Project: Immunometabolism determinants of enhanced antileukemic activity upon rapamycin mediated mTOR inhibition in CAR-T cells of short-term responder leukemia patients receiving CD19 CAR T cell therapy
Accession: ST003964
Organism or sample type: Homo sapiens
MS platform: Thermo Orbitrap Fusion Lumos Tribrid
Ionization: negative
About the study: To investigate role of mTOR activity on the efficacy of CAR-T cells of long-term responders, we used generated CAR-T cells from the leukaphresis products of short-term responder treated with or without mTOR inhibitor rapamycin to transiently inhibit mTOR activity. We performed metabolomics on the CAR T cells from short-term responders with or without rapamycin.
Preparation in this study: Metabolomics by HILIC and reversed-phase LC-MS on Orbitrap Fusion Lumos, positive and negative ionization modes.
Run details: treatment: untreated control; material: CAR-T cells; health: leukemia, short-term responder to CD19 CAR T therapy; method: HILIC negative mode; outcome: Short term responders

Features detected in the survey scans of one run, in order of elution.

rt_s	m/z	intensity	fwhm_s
375	674.513	5.5e4	33
375	283.246	4.6e4	168
376	122.980	8.6e4	21
376	235.076	1.6e5	31
379	114.921	4.6e4	12
380	702.542	9.8e4	41
380	128.035	6.0e4	117
380	160.936	2.9e5	65
380	112.990	9.2e4	17
381	743.544	5.5e5	21
381	116.934	9.2e4	6
381	747.566	4.7e4	16
383	255.968	4.5e5	41
383	741.528	1.1e5	17
384	161.936	5.2e4	62
385	740.525	2.3e5	20
385	136.967	5.1e4	85
385	736.515	5.1e4	11
385	260.997	5.0e4	288
385	88.015	4.7e4	107
386	116.934	1.1e5	4
389	112.990	1.0e5	15
389	87.011	8.7e4	14
389	256.969	5.3e4	39
389	158.947	4.6e4	9
389	730.540	1.2e5	20
390	247.843	5.4e4	75
390	197.007	6.5e4	23
391	122.981	6.2e4	15
393	251.079	5.3e4	21
394	139.015	7.1e4	93
394	114.921	4.7e4	16
394	103.040	3.7e5	53
396	87.011	8.5e4	14
396	171.986	5.4e4	42
396	112.981	5.7e4	7
397	169.012	1.6e5	43
398	212.002	9.2e4	30
398	122.980	6.3e4	17
399	717.528	4.5e5	20
